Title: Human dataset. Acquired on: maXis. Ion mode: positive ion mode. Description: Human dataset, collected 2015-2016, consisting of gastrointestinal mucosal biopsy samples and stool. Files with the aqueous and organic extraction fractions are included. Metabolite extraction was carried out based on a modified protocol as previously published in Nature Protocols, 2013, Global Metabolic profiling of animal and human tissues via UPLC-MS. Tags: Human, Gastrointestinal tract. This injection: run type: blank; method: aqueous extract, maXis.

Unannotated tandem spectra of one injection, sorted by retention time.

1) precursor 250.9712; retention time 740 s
<mz>242.027 230.000 225.044 223.867 214.929 209.940 208.956 204.924 203.938 199.927 189.967 188.965 187.921 185.927 168.924 168.004 165.039 151.904 149.931 142.962 133.970 131.988 131.972 117.960 115.959 107.082 99.987 98.986</mz>
<intensity>11 11 10 8 9 9 10 9 11 10 12 14 9 17 9 9 10 11 9 11 48 9 14 16 100 9 9 10</intensity>

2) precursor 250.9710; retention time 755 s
<mz>235.864 227.845 226.937 223.003 201.163 198.931 195.937 191.100 188.870 187.042 171.896 169.908 167.915 165.972 151.981 149.910 137.882 133.971 117.957 116.967 116.922 115.959 113.965 111.968 106.133 102.894 85.899 69.887</mz>
<intensity>5 4 4 4 4 4 5 6 4 5 4 5 10 5 5 5 5 25 4 12 5 100 9 6 5 5 5 5</intensity>

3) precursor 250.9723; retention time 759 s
<mz>231.758 224.927 219.867 207.935 207.106 200.873 197.926 190.873 185.938 184.927 179.923 174.901 172.869 168.916 167.947 167.915 162.898 154.075 152.982 151.980 133.969 131.974 117.960 116.987 115.959 114.965 113.962 80.087</mz>
<intensity>6 9 8 7 6 6 6 12 7 10 6 5 6 6 8 6 6 7 5 5 32 6 11 7 100 12 20 6</intensity>

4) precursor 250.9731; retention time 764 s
<mz>245.924 230.890 210.955 206.913 200.952 198.934 197.965 187.921 185.926 170.959 168.923 168.032 167.914 157.973 155.981 151.980 137.962 133.970 132.123 131.972 127.970 126.989 116.957 115.959 113.962 113.880 109.972 98.000</mz>
<intensity>7 6 6 6 7 11 6 6 7 6 7 6 12 6 7 6 7 20 7 6 6 7 6 100 19 6 6 6</intensity>

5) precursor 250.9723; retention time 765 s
<mz>226.931 224.933 219.953 210.892 210.865 203.937 195.101 185.930 180.884 179.910 168.027 163.909 151.971 151.114 143.044 133.971 130.924 126.985 125.945 117.959 116.962 115.959 114.966 113.964 105.033 99.987 97.991 94.960</mz>
<intensity>5 6 7 6 5 5 6 7 7 5 5 6 5 8 6 30 6 5 6 8 19 100 7 9 5 5 7 7</intensity>

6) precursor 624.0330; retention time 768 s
<mz>622.029 558.016 540.005 477.987 393.970</mz>
<intensity>100 5 12 6 4</intensity>

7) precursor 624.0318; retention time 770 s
<mz>622.029 558.015 540.005 477.987 393.970</mz>
<intensity>100 5 13 5 4</intensity>

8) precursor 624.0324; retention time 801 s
<mz>622.029 558.015 540.005 477.988</mz>
<intensity>100 5 16 5</intensity>

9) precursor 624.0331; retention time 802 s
<mz>622.029 558.016 540.006 477.988 475.993 393.970</mz>
<intensity>100 5 15 6 4 5</intensity>

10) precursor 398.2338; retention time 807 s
<mz>393.968 375.950 337.201 311.946 307.031 306.976 304.980 295.970 291.940 289.958 288.931 277.020 269.942 246.919 246.027 237.056 160.989 158.003 157.033 149.027 141.977 141.962 133.970 125.989 123.994 116.975 115.959 97.919</mz>
<intensity>22 17 15 18 14 13 24 15 16 16 15 15 13 23 16 13 12 13 13 15 15 15 24 12 16 13 100 15</intensity>

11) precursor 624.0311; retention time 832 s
<mz>622.029 540.006 477.988 455.985</mz>
<intensity>100 17 6 4</intensity>

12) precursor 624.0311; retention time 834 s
<mz>622.029 558.016 540.006 477.988</mz>
<intensity>100 5 13 6</intensity>

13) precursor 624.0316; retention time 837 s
<mz>622.029 558.016 540.006 477.988</mz>
<intensity>100 5 14 6</intensity>

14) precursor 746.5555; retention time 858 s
<mz>607.545 606.542 605.540 604.530 603.525 339.282 308.290 267.263 265.248 184.070 109.099 95.084</mz>
<intensity>13 36 100 5 13 7 6 6 9 57 4 7</intensity>

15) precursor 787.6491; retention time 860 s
<mz>606.542 605.538 604.523 603.522 341.298 339.284 265.248 185.073 184.070</mz>
<intensity>16 57 8 17 7 5 5 8 100</intensity>

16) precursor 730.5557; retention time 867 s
<mz>728.455 727.449 591.554 591.511 590.541 589.535 588.523 420.308 392.282 341.282 340.285 339.281 338.269 337.264 308.292 307.292 294.308 265.251 264.269 195.174 190.161 184.070 175.147 135.114 123.119 121.098 109.098 95.082</mz>
<intensity>13 11 12 8 9 9 7 6 15 11 25 100 15 28 19 15 10 8 7 7 8 16 6 9 9 11 8 9</intensity>

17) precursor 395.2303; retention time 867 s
<mz>355.170 352.198 304.227 303.216 303.064 286.130 266.279 265.262 264.261 248.942 233.192 221.987 201.049 195.107 186.974 185.123 185.007 184.068 178.998 174.987 166.989 165.012 160.985 149.019 145.097 125.000 119.014 116.971</mz>
<intensity>15 9 15 10 10 9 13 10 63 10 10 12 10 9 12 9 12 100 10 9 11 9 11 9 10 9 12 10</intensity>

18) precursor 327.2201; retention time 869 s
<mz>327.220 325.199 289.172 288.149 282.268 243.876 233.894 231.851 228.879 220.876 217.878 212.138 207.963 206.161 185.087 178.165 165.031 163.147 153.125 149.019 133.096 133.058 121.098 115.091 111.041 107.080 93.067 91.056</mz>
<intensity>100 18 6 6 6 9 6 7 6 6 6 6 6 6 6 8 8 6 7 7 8 6 7 6 6 6 6 7</intensity>

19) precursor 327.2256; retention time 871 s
<mz>327.225 325.211 319.017 293.101 272.878 270.199 266.068 264.944 260.097 251.173 243.887 240.025 238.880 230.873 222.862 220.860 218.003 217.880 213.998 212.885 210.001 201.136 187.104 152.872 122.097 115.977 115.114 109.099</mz>
<intensity>100 19 5 5 6 5 5 4 5 4 5 4 5 5 5 7 5 9 6 6 7 5 5 6 8 5 6 9</intensity>

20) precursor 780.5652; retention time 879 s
<mz>642.572 641.563 592.520 392.282 391.305 390.295 389.293 388.277 361.261 341.287 339.274 335.317 307.290 294.309 274.083 264.261 203.172 185.071 184.068 135.112 133.099 123.111 121.097 119.080 107.079 95.083 91.051</mz>
<intensity>4 6 5 13 5 17 54 4 10 5 6 4 6 5 6 9 5 6 100 8 4 8 7 6 9 6 6</intensity>

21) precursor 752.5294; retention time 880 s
<mz>752.532 749.601 611.510 608.539 578.503 577.497 393.282 392.280 389.295 363.275 362.267 361.261 337.262 330.267 312.320 307.290 294.305 186.070 185.070 184.067 163.140 124.995</mz>
<intensity>5 7 5 5 5 4 5 11 6 13 8 19 5 6 4 7 6 5 8 100 5 6</intensity>

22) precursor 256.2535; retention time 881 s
<mz>256.255 239.189 239.149 229.179 213.120 199.019 190.806 189.994 189.118 174.982 168.064 167.980 161.126 159.077 150.026 141.011 140.019 134.950 133.002 131.995 128.057 124.986 121.098 118.980 118.060 109.097 95.083 93.074</mz>
<intensity>100 11 44 10 10 10 10 10 11 16 11 11 11 10 10 10 13 10 11 10 13 12 11 11 10 12 18 11</intensity>

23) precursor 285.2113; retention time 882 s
<mz>285.210 283.192 267.200 251.905 242.158 229.191 201.118 199.106 196.111 187.103 177.122 171.107 163.141 163.105 161.124 161.094 159.073 157.092 149.129 147.111 145.096 143.079 135.109 133.094 123.111 121.096 119.080 107.082</mz>
<intensity>100 7 6 7 6 6 11 6 9 6 12 9 6 6 6 6 8 8 5 6 13 14 6 9 6 9 9 12</intensity>

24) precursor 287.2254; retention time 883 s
<mz>287.227 285.210 269.219 238.868 229.187 229.154 217.148 201.155 201.121 199.138 198.128 191.135 189.122 177.118 175.143 161.124 159.111 157.096 147.074 145.094 143.078 135.074 133.096 131.082 121.095 119.081 109.098 107.082</mz>
<intensity>68 100 9 8 9 8 8 8 12 8 10 9 11 9 8 8 17 11 9 8 8 13 13 10 10 18 8 10</intensity>

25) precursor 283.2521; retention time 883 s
<mz>243.162 229.147 222.128 215.169 215.132 213.151 210.872 201.122 199.142 192.863 189.117 178.126 177.123 173.121 173.087 169.094 161.128 149.124 143.080 142.116 133.094 129.068 121.095 119.078 117.055 115.959 107.082 95.082</mz>
<intensity>80 89 50 66 63 71 62 53 69 65 70 64 66 87 72 67 65 55 64 58 79 75 100 78 52 53 96 96</intensity>

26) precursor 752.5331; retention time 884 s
<mz>611.519 392.278 389.288 363.275 362.265 361.262 337.258 307.287 186.069 185.071 184.068 121.097</mz>
<intensity>4 9 6 9 5 28 4 4 5 13 100 5</intensity>

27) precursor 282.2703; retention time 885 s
<mz>267.200 229.152 227.132 201.157 201.119 199.103 195.111 187.106 185.129 185.088 183.109 181.094 177.122 175.102 173.124 171.073 163.141 159.076 149.019 135.112 123.114 121.096 119.081 114.086 109.094 105.064 93.068 61.925</mz>
<intensity>54 59 56 36 58 39 35 100 71 64 48 39 56 45 62 42 43 38 65 94 36 49 34 47 80 50 47 39</intensity>

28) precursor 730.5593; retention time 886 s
<mz>592.561 591.556 589.541 393.289 392.283 367.312 340.286 339.283 338.277 337.269 313.264 308.289 307.293 294.308 265.246 247.238 184.070 149.130 135.115 123.113 121.098 95.082</mz>
<intensity>5 11 7 8 23 4 23 100 6 23 4 4 14 6 6 5 24 7 9 4 8 6</intensity>

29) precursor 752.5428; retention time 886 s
<mz>750.605 750.497 749.607 612.537 611.529 392.283 389.303 363.282 362.267 361.267 339.284 337.263 313.267 287.231 203.173 186.072 185.073 184.069 155.008 147.113 135.116</mz>
<intensity>5 4 8 5 5 13 5 18 9 37 5 4 4 4 5 6 26 100 6 5 4</intensity>

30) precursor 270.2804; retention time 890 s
<mz>258.202 216.145 213.171 201.164 197.134 195.149 188.121 185.105 175.141 173.135 171.119 171.064 169.105 161.099 158.122 157.101 157.009 153.045 149.095 147.118 143.093 135.080 131.086 121.058 111.080 107.084 105.076 95.089</mz>
<intensity>74 41 59 89 66 49 54 48 41 41 100 53 92 45 47 72 57 43 45 41 42 66 57 47 69 46 45 41</intensity>

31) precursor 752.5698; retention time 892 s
<mz>749.637 613.560 611.546 608.567 607.560 578.536 392.297 389.312 364.264 363.295 362.282 361.279 337.283 307.304 294.321 203.182 186.082 185.079 184.076 164.012 155.013 121.104 109.104 107.087 105.073</mz>
<intensity>7 7 6 5 5 5 16 7 6 16 15 42 4 9 5 7 6 17 100 6 5 5 4 5 5</intensity>

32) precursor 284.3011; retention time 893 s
<mz>284.301 282.228 269.236 267.219 245.191 243.179 229.167 217.164 213.165 201.137 197.137 191.181 185.137 175.153 171.123 165.129 161.137 159.120 157.107 151.115 147.120 145.105 143.084 134.101 133.103 131.089 107.089 95.088</mz>
<intensity>100 24 19 14 17 16 14 14 18 15 27 15 23 17 16 17 18 18 24 14 22 20 17 19 24 19 17 17</intensity>

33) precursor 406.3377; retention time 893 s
<mz>406.335 389.263 388.404 387.328 360.333 351.174 319.201 300.215 293.322 265.319 265.283 264.275 263.264 239.150 223.091 208.215 190.183 186.085 185.082 184.077 175.073 157.067 153.071 142.831 140.986 138.039 137.065 125.001</mz>
<intensity>7 5 5 6 10 5 5 5 4 6 20 47 5 5 4 5 6 5 9 100 5 4 5 5 5 6 5 15</intensity>

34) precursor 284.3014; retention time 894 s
<mz>284.300 282.222 259.214 229.206 227.183 215.186 213.169 211.151 203.178 201.136 197.133 187.157 185.137 175.120 173.140 161.100 159.120 159.082 157.104 137.100 135.119 134.103 133.104 123.120 121.105 119.087 107.087 105.076</mz>
<intensity>100 27 39 27 25 27 42 31 35 27 31 39 71 28 41 27 55 29 37 32 43 32 27 30 25 29 41 33</intensity>

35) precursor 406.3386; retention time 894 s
<mz>390.064 365.237 363.306 360.331 350.270 346.171 317.238 297.196 291.213 265.277 264.275 264.133 253.260 221.195 194.096 190.057 185.084 184.106 184.078 175.150 151.994 125.002 109.104 106.038 96.082 91.881</mz>
<intensity>4 5 4 4 4 4 4 5 5 5 33 5 4 4 4 4 12 8 100 5 6 11 5 4 4 5</intensity>

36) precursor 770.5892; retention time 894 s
<mz>633.596 632.582 631.578 630.569 629.564 628.553 627.546 339.300 185.081 184.078</mz>
<intensity>7 8 18 7 11 5 10 7 6 100</intensity>

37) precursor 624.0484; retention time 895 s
<mz>622.044 558.031 540.018 477.999</mz>
<intensity>100 4 12 6</intensity>

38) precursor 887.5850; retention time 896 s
<mz>630.571 629.565 628.555 627.553 626.533 625.540 605.562 603.547 601.534 395.326 343.267 342.317 341.314 339.297 313.278 284.033 283.027 270.231 269.231 268.011 267.272 203.184 184.079 161.137 119.089 109.103 96.090 95.088</mz>
<intensity>12 30 55 100 8 9 11 7 7 8 8 22 72 13 6 9 43 11 11 9 8 21 19 10 15 11 8 6</intensity>

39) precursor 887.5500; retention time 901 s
<mz>885.526 630.538 629.539 628.602 628.528 627.527 626.512 625.516 605.539 603.524 395.310 361.273 342.307 341.300 339.288 310.312 284.015 283.014 269.223 203.175 199.161 185.130 184.072 163.146 161.129 149.130 131.083 91.055</mz>
<intensity>5 5 31 7 38 100 7 6 16 7 7 6 9 66 6 5 7 56 22 12 5 6 15 6 5 7 7 6</intensity>

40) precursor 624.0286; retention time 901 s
<mz>622.022 558.009 540.000 477.983</mz>
<intensity>100 5 14 5</intensity>

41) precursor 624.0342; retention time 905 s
<mz>622.029 558.017 540.005 477.990 393.967</mz>
<intensity>100 4 16 7 5</intensity>

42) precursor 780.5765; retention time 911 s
<mz>723.459 642.569 641.572 592.527 466.320 421.328 420.314 390.298 389.297 388.285 387.279 363.276 361.268 353.278 339.282 337.267 336.323 330.292 327.017 322.341 265.260 185.072 184.070 175.148 147.114 146.983 121.098 107.084</mz>
<intensity>6 10 17 13 7 8 6 6 45 9 9 9 22 10 7 9 10 6 6 8 6 10 100 7 7 9 12 11</intensity>

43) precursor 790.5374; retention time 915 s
<mz>788.593 607.539 606.535 605.533 604.519 603.516 352.276 341.295 339.281 267.261 265.245 185.072 184.069</mz>
<intensity>5 9 33 83 6 12 7 6 7 6 9 7 100</intensity>

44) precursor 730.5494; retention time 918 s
<mz>592.550 591.548 589.533 393.278 392.277 341.289 340.283 339.278 338.267 337.266 308.286 307.291 294.303 265.244 247.235 184.065 149.132 135.113 109.097</mz>
<intensity>5 9 13 5 14 6 24 100 4 13 6 15 10 10 7 12 4 9 5</intensity>

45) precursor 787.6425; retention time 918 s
<mz>606.533 605.530 604.520 603.515 352.274 339.278 265.244 185.071 184.068</mz>
<intensity>16 68 6 13 6 4 7 6 100</intensity>

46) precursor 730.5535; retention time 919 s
<mz>592.548 591.552 589.535 466.326 393.285 392.283 390.267 367.313 342.299 340.285 339.280 338.268 337.261 308.288 307.293 294.308 265.243 184.069 135.111 127.152 121.098 95.083</mz>
<intensity>6 10 8 5 6 15 4 5 4 22 100 6 13 5 14 9 5 4 5 4 5 5</intensity>

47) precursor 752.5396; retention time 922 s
<mz>679.072 608.536 578.513 577.501 457.666 392.283 365.293 363.278 362.264 361.263 340.285 339.302 339.277 307.291 294.307 289.316 264.262 238.067 201.170 186.075 185.075 184.069 159.114 155.006 137.128 121.098 120.967 91.055</mz>
<intensity>11 13 22 12 11 20 28 31 16 63 13 15 15 20 17 11 14 11 12 12 14 100 21 13 17 13 12 11</intensity>

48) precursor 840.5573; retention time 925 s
<mz>657.566 656.559 655.552 654.539 653.534 607.544 605.542 580.521 578.515 577.508 421.279 267.261 266.257 207.989 184.070</mz>
<intensity>10 16 37 13 7 5 4 4 21 33 4 7 4 7 100</intensity>

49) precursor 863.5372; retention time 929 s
<mz>606.536 605.523 604.514 603.656 603.513 601.838 601.498 600.487 341.293 284.012 283.008 267.258 266.243 265.243 263.232 247.223 245.213 193.191 184.067 175.142 167.168 165.158 147.111 135.113 123.113 121.096 111.110 109.098</mz>
<intensity>15 37 42 4 100 4 21 6 7 6 11 6 5 7 9 5 5 4 11 5 6 5 5 5 5 6 4 8</intensity>

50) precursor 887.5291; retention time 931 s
<mz>630.527 629.524 628.512 627.512 625.498 605.531 395.302 361.260 343.255 342.297 341.293 339.275 284.009 283.984 283.010 269.216 267.256 249.250 203.172 184.067 175.142 163.140 155.004 133.097 121.094 111.112 109.097 107.080</mz>
<intensity>7 30 62 100 5 18 9 9 5 18 63 6 5 6 46 7 6 6 18 7 7 5 7 10 5 5 14 5</intensity>

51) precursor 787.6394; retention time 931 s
<mz>606.533 605.530 604.516 603.512 352.270 341.294 339.276 267.258 265.242 185.069 184.067</mz>
<intensity>27 100 7 17 8 5 6 8 6 6 75</intensity>
